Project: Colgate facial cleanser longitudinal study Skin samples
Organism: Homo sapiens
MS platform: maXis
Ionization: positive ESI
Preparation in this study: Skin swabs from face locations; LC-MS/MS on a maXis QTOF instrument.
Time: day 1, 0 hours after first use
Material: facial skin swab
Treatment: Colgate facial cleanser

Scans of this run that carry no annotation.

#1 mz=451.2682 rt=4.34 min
Weak at m/z 163.1424, 167.1007, 191.1033, 193.1169, 213.1527, 233.0769, 257.1683, 267.1570, 295.1845, 309.1740, 358.2580, 403.2913, 417.2323.
Strong at m/z 227.1265, 415.2312, 433.2531, 449.2510, 451.2675.

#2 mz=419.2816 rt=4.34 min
Strong at m/z 123.0782, 125.0976, 152.1146, 155.1214, 166.0600, 181.0522, 209.0382, 221.1119, 234.1183, 235.0930, 244.1450, 368.2235, 383.1580, 401.2345, 417.1582, 417.2341, 417.2706, 419.2817.

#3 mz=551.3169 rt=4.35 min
Strong at m/z 115.0526, 133.0876, 177.1089, 213.1444, 226.0817, 255.0699, 279.1131, 283.1521, 321.9219, 335.1788, 341.2209, 409.2158, 533.3090, 548.3340, 549.2714, 549.3151, 549.3740, 551.3229.

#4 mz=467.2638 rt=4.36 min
Strong at m/z 99.0432, 156.0750, 179.0762, 183.0996, 197.1122, 229.1451, 240.0103, 253.1445, 258.1482, 270.1046, 324.2372, 433.2508, 435.2691, 451.1865, 464.2846, 465.2484, 465.2828, 467.2640.

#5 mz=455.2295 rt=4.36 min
Strong at m/z 127.1130, 149.0963, 155.1110, 165.0931, 189.1076, 193.1485, 201.0217, 213.1257, 217.1199, 235.1805, 243.1209, 253.1541, 268.1493, 349.1504, 439.2654, 452.3193, 453.1976, 455.2266.

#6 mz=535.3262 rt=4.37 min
Weak at m/z 143.0804, 161.0935, 165.1236, 209.1346, 219.1413, 257.1988, 291.1642, 294.1386, 297.1557, 479.2788, 479.3387, 517.2766, 519.3198.
Strong at m/z 175.0762, 501.3155, 517.3239, 533.2993, 535.3287.

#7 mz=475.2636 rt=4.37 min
Strong at m/z 123.0758, 133.1021, 147.1222, 155.1193, 169.1148, 187.1097, 200.0870, 225.1055, 228.1814, 259.1111, 267.1573, 346.1598, 423.2852, 431.2145, 441.2455, 455.2576, 473.2521, 475.2685.

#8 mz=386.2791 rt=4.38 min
Strong at m/z 91.0536, 94.0682, 114.1013, 121.1004, 181.1196, 189.0944, 211.0846, 217.0905, 219.1806, 250.1608, 261.1538, 293.1731, 299.0861, 338.2342, 351.2152, 355.1192, 384.0800, 384.3117.

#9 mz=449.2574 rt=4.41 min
Strong at m/z 93.0742, 99.0446, 109.0704, 125.0961, 165.1324, 177.0757, 184.0708, 185.1618, 191.0749, 211.1336, 227.1425, 291.1573, 309.1704, 318.1727, 349.2409, 415.1342, 429.2411, 447.2560.

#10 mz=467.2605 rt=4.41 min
Strong at m/z 107.0815, 119.0902, 133.0817, 167.0764, 167.1086, 175.1476, 203.1322, 230.1456, 236.0989, 250.1585, 261.0836, 319.1966, 419.2372, 445.2120, 449.2458, 465.2456, 465.2872, 467.2657.

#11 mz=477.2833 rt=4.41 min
Strong at m/z 87.1010, 95.0496, 127.0803, 137.0639, 155.0889, 161.0954, 175.0721, 195.1242, 205.1936, 227.1310, 228.0958, 264.1154, 269.0838, 301.1704, 443.2726, 457.2516, 459.2667, 475.2682.

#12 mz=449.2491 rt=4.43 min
Weak at m/z 159.0801, 183.1432, 223.0926, 251.1574, 348.1850, 406.2208, 413.2443.
Strong at m/z 87.0448, 164.1054, 190.1181, 191.1109, 192.1591, 233.1186, 249.1461, 307.1621, 433.2871, 447.2328, 449.2553.

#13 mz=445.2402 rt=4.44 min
Strong at m/z 110.0674, 135.1182, 155.1034, 156.0749, 224.1056, 227.1296, 243.1091, 253.1271, 257.1439, 257.1935, 274.1136, 281.1028, 349.2333, 409.2217, 410.2899, 427.2308, 436.7617, 443.2674.

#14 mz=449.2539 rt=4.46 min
Weak at m/z 114.0660, 163.1155, 173.0759, 181.1250, 221.1514, 335.1891, 345.1734, 353.1936, 406.3102, 415.1258, 447.2363.
Strong at m/z 118.0528, 123.0839, 155.1081, 201.1218, 447.2082, 447.2744, 449.2547.

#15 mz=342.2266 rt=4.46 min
Strong at m/z 100.0846, 105.0364, 111.1165, 125.1016, 155.0689, 165.0746, 175.1485, 200.1260, 228.1261, 231.0773, 237.1580, 281.1800, 289.2139, 299.0880, 324.2273, 325.2049, 326.1729, 340.0545.

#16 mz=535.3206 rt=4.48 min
Weak at m/z 147.0825, 151.0694, 163.0743, 171.0846, 175.0798, 177.1081, 195.1063, 263.1662, 331.1975, 422.2172, 517.3130.
Strong at m/z 133.0843, 149.0948, 337.1125, 363.2222, 533.2712, 533.3089, 535.3248.

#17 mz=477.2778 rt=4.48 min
Strong at m/z 89.0612, 99.0456, 125.0933, 133.0999, 169.0579, 171.1134, 181.1212, 193.0882, 211.0952, 225.1108, 255.0678, 307.1451, 397.2309, 429.2285, 459.2314, 475.2328, 475.2651, 475.3036.

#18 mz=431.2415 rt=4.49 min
Strong at m/z 93.0695, 96.0901, 109.1043, 128.1200, 152.0850, 169.1177, 184.0767, 194.1155, 197.0809, 281.0277, 302.1540, 311.2131, 312.0550, 333.2039, 354.1982, 395.2787, 429.1892, 431.2469.

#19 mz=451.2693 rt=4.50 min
Weak at m/z 127.1144, 196.1438, 209.0394, 249.1314, 251.0326, 301.1782, 367.3633, 375.2183, 385.1137.
Strong at m/z 121.0334, 183.1333, 191.1000, 247.1386, 391.2373, 433.2871, 448.2531, 449.2545, 451.2689.

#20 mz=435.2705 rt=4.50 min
Weak at m/z 109.1047, 112.0880, 165.0553, 179.1065, 187.1129, 195.1051, 209.0782, 215.1459, 219.1454, 261.1541, 321.1660, 416.2709, 417.2473, 418.2347, 419.2595.
Strong at m/z 433.2129, 433.2587, 435.2690.

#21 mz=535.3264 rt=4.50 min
Strong at m/z 109.0636, 113.0573, 121.1045, 163.0662, 167.0728, 195.1032, 195.1575, 225.1422, 229.9179, 251.1286, 265.0935, 299.1053, 311.1818, 333.2072, 501.3450, 517.3257, 533.3136, 533.3593.

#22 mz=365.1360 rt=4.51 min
Strong at m/z 119.0874, 151.1033, 167.0737, 173.1376, 179.1429, 181.0857, 221.1125, 223.1299, 225.0930, 243.0543, 273.1864, 279.1655, 293.2247, 303.2235, 345.2610, 363.1767, 363.2170, 365.1404.

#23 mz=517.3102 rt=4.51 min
Strong at m/z 99.0838, 155.1092, 163.1123, 173.0846, 180.1468, 249.1385, 267.1619, 283.1570, 291.1608, 293.1753, 297.1130, 341.1348, 401.2182, 473.2616, 479.2986, 480.2857, 500.3036, 517.3146.

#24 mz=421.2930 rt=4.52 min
Weak at m/z 100.0750, 125.0975, 133.1032, 143.1111, 161.1002, 165.0708, 187.0744, 202.1607, 209.0432, 228.1233, 234.1148, 307.1979, 401.2673, 403.2823, 404.2892, 405.2314, 419.2673.
Strong at m/z 421.2932.

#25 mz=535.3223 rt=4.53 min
Weak at m/z 105.0680, 121.0702, 218.1424, 233.1198, 250.0842, 265.1808, 333.1650, 377.2000, 379.1985, 419.2410, 532.3478.
Strong at m/z 215.0916, 225.1077, 261.1511, 267.1616, 393.2249, 533.3157, 535.3193.

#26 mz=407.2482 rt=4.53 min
Weak at m/z 99.0477, 113.0561, 124.0802, 134.1028, 147.0703, 159.0768, 201.1673, 209.1516, 247.1327, 283.0968, 312.2300, 334.2075, 367.0181.
Strong at m/z 139.0490, 391.2502, 405.1849, 405.2407, 407.2448.

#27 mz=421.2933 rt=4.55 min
Weak at m/z 135.0785, 139.0770, 149.0996, 159.1095, 193.1290, 199.1138, 233.1651, 249.1061, 257.1551, 279.1572, 305.1868, 361.1948, 403.2559, 419.2018, 419.2377, 419.3141.
Strong at m/z 419.2757, 421.2921.

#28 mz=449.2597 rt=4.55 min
Weak at m/z 116.0701, 123.0788, 133.0870, 135.1182, 173.1265, 175.1156, 226.1942, 249.1446, 279.1747, 329.1029, 349.2050, 391.2055, 415.2692, 429.2403, 431.2501, 433.2365, 447.2483.
Strong at m/z 449.2589.

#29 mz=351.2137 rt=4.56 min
Weak at m/z 169.1225, 179.0980, 185.0997, 205.1240, 209.0803, 211.1357, 219.0991, 233.1548, 239.1266, 279.2236, 306.1778, 315.2494, 333.1667.
Strong at m/z 109.0998, 148.0816, 333.2143, 349.2039, 351.2120.

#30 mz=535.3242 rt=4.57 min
Weak at m/z 95.0533, 182.0746, 193.1182, 202.0830, 210.1269, 211.1308, 253.0820, 307.1893, 309.1718, 319.2062, 337.1901, 393.2317, 397.2178, 419.2368, 501.3285.
Strong at m/z 533.2300, 533.3034, 535.3239.

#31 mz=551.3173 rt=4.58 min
Strong at m/z 147.0824, 159.0924, 163.1180, 234.1365, 249.1061, 251.1262, 307.1865, 335.1694, 337.1074, 338.1088, 381.2546, 435.2409, 532.3370, 548.3323, 548.3702, 549.3144, 549.3660, 551.3112.

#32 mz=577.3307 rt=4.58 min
Weak at m/z 93.0685, 170.1137, 179.0682, 238.0133, 248.1431, 311.2296, 333.2179, 363.1772, 393.2277, 461.2579, 463.2684, 522.3156, 574.3578.
Strong at m/z 177.1104, 231.1089, 377.2311, 575.3272, 577.3312.

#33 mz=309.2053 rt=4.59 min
Weak at m/z 139.1142, 157.0287, 185.1048, 187.1477, 215.0198, 233.1981, 293.2122.
Strong at m/z 99.0414, 148.0855, 171.0984, 197.0784, 229.1618, 233.1593, 235.1798, 251.2024, 291.1615, 291.1967, 309.2010.

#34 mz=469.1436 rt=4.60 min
Weak at m/z 93.0729, 119.0901, 131.0922, 136.0870, 175.1553, 204.0966, 240.2279, 255.1396, 276.1773, 279.1512, 367.2010, 382.1980, 419.2221, 433.2184, 435.2844, 451.2940, 467.2685.
Strong at m/z 469.1479.

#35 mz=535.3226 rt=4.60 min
Weak at m/z 203.1421, 264.0820, 481.3306.
Strong at m/z 123.0387, 184.0820, 213.1338, 219.1069, 235.1142, 281.0865, 303.2255, 333.2000, 365.2144, 419.2357, 518.3152, 532.3000, 533.2587, 533.3109, 535.3264.

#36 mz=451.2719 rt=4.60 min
Weak at m/z 95.0569, 110.0704, 113.0962, 127.0643, 141.0894, 167.1094, 173.0188, 174.1087, 203.1717, 205.0878, 213.1296, 249.1430, 352.2137.
Strong at m/z 189.1029, 233.1215, 449.2488, 449.2873, 451.2733.

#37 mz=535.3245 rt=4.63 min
Weak at m/z 135.0824, 263.1649, 274.1776, 317.1302, 319.1947, 517.3049, 518.3176, 532.2986.
Strong at m/z 89.0609, 173.1308, 184.0723, 227.1738, 240.2320, 251.1345, 333.2146, 391.2080, 533.2986, 535.3205.

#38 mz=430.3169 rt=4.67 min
Strong at m/z 125.0960, 149.0993, 152.1155, 165.1206, 191.1050, 195.1364, 196.2157, 219.1770, 231.1439, 243.1570, 245.1417, 261.1745, 295.2256, 341.2502, 377.2763, 395.2823, 396.2813, 430.3144.

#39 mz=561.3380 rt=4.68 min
Strong at m/z 125.0603, 131.0828, 133.0884, 155.0851, 163.1525, 173.1295, 193.1322, 200.1033, 231.1756, 239.1109, 265.1618, 272.1381, 279.1671, 371.1491, 436.1924, 505.3411, 559.3242, 561.3359.

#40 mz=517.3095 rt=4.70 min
Strong at m/z 123.0494, 129.1080, 153.0895, 176.0501, 184.1416, 211.1355, 259.1713, 323.0809, 341.1717, 417.2541, 465.2794, 480.3353, 490.2903, 497.2797, 501.3195, 515.2516, 515.2946, 517.3150.

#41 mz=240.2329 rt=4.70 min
Strong at m/z 124.0757, 149.0164, 163.0748, 165.0418, 183.1105, 183.1809, 217.0930, 221.1550, 223.1573.

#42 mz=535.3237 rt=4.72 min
Weak at m/z 184.0748, 209.1609, 229.0710, 265.1606, 281.2030, 301.0849, 315.0867, 377.1943, 473.3045, 477.2781.
Strong at m/z 181.1219, 199.0921, 257.1568, 309.1660, 335.1884, 419.2402, 533.3098, 535.3204.

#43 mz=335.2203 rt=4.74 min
Weak at m/z 97.0993, 150.0639, 159.1100, 161.1304, 165.0928, 185.1223, 203.1280, 225.1191, 240.1603, 249.1821, 273.1796, 283.0914, 301.2065, 313.1369, 318.2040.
Strong at m/z 317.2075, 333.2082, 335.2157.

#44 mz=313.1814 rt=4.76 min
Weak at m/z 137.1044, 143.0688, 169.1069, 172.0794, 189.1164, 255.1104, 265.0683, 266.2245, 272.1252, 275.1984, 281.1023, 293.2161, 297.2018.
Strong at m/z 125.0972, 297.2443, 311.1829, 311.2063, 313.1845.

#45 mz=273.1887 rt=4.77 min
Strong at m/z 102.9739, 211.1588, 228.0822, 239.1362, 239.1743, 239.2016, 255.2276, 271.2231, 273.1854.

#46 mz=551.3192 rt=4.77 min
Weak at m/z 192.1187, 250.9107, 293.1789, 307.1967.
Strong at m/z 107.0862, 157.1014, 167.0992, 195.1130, 251.1282, 251.1657, 291.1120, 313.1871, 335.1773, 376.2494, 503.2921, 549.3038, 549.3439, 551.3231.

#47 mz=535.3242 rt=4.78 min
Strong at m/z 164.1145, 184.0720, 190.0995, 191.1446, 251.1252, 294.0608, 335.1822, 349.1914, 379.1709, 389.2369, 419.2357, 447.2730, 479.3218, 517.3071, 518.3265, 519.2494, 532.3359, 533.3045.

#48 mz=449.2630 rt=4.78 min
Weak at m/z 110.0562, 121.0399, 164.1146, 169.1216, 187.0726, 197.1372, 233.1594, 249.1752, 262.2057, 307.1546, 334.2324, 432.2613, 446.7421, 447.1979, 447.2361, 447.2716.
Strong at m/z 431.2451, 449.2641.

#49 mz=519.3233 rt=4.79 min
Weak at m/z 133.1019, 151.0771, 209.0588, 324.2858, 361.2149, 443.1876, 483.2962.
Strong at m/z 175.1506, 179.1070, 191.1017, 205.1713, 249.1415, 293.1682, 427.3248, 481.3332, 503.3316, 517.3118, 519.3287.

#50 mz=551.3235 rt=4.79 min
Weak at m/z 95.0502, 177.1722, 193.1547, 208.1033, 526.9975, 532.1914.
Strong at m/z 123.1198, 166.0944, 245.0888, 257.1114, 265.1676, 290.1105, 292.1667, 405.2095, 549.2441, 549.3052, 549.3698, 551.3182.

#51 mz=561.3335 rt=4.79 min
Strong at m/z 105.0321, 112.0884, 119.0820, 143.0966, 156.0751, 161.0613, 189.1225, 247.1648, 252.1638, 277.1794, 295.1848, 302.1829, 344.2261, 421.2542, 445.2584, 559.2996, 559.3324, 561.3355.

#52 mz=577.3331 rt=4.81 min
Strong at m/z 88.0515, 125.0996, 147.0406, 149.0877, 195.1051, 244.0311, 249.1440, 267.1507, 277.1407, 319.2092, 361.1909, 379.2202, 437.2545, 475.2653, 559.3071, 575.3199, 575.3593, 577.3343.

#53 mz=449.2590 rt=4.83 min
Weak at m/z 121.0404, 128.1186, 133.0638, 169.0890, 177.1085, 190.0978, 209.1304, 221.1150, 233.1183, 239.1732, 265.1479, 374.2507, 429.2738, 432.2542, 447.2839.
Strong at m/z 299.2055, 431.2553, 449.2602.

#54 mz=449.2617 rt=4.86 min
Weak at m/z 109.1012, 110.0755, 121.0397, 139.0339, 140.1039, 175.0754, 191.1397, 227.1247, 237.1475, 291.1537, 309.1643, 317.1899, 431.2469, 432.2624, 447.2390, 447.2872, 447.3419.
Strong at m/z 449.2649.

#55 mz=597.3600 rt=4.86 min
Weak at m/z 95.0442, 245.1368, 318.2156, 337.2092, 353.2315, 358.2165, 383.1158, 383.1940, 412.4586, 457.2465, 475.2386.
Strong at m/z 225.1658, 229.1697, 272.2627, 335.2209, 577.3825, 595.3529, 597.3591.

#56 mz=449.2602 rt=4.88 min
Weak at m/z 97.0650, 162.1422, 163.1182, 170.1162, 174.0697, 175.1138, 331.1524, 340.2406, 430.1987.
Strong at m/z 99.0476, 161.1284, 173.1383, 249.1465, 272.1003, 433.2617, 447.2346, 447.3043, 449.2573.

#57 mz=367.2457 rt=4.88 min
Weak at m/z 151.0724, 172.1389, 191.1379, 193.1627, 205.1243, 223.1262, 266.2518, 305.2058.
Strong at m/z 98.9821, 99.0462, 141.0911, 142.0920, 156.0735, 171.1371, 347.1782, 350.2437, 365.2329, 367.2426.

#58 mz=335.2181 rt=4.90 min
Weak at m/z 151.1449, 157.1022, 169.1262, 193.0960, 210.1112, 217.1573, 237.0918, 259.0872, 259.1653, 271.1267, 277.1788, 280.2647, 291.1956, 316.2937, 317.2005.
Strong at m/z 171.1382, 333.2042, 335.2176.

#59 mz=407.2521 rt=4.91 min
Weak at m/z 93.0708, 193.0762, 195.1068, 201.1638, 262.1177, 279.0682, 293.1712, 347.2622, 390.2548, 403.2797, 405.2686.
Strong at m/z 121.0483, 163.0481, 276.1980, 344.1729, 361.2077, 389.2391, 407.2517.

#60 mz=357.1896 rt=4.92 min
Weak at m/z 139.1140, 155.1058, 171.0761, 171.0983, 191.1002, 231.1312, 231.1598, 256.2552, 293.0519, 299.1798, 305.1544, 311.3096, 321.1921, 326.1151, 340.2130, 341.2009.
Strong at m/z 254.2492, 357.1860.
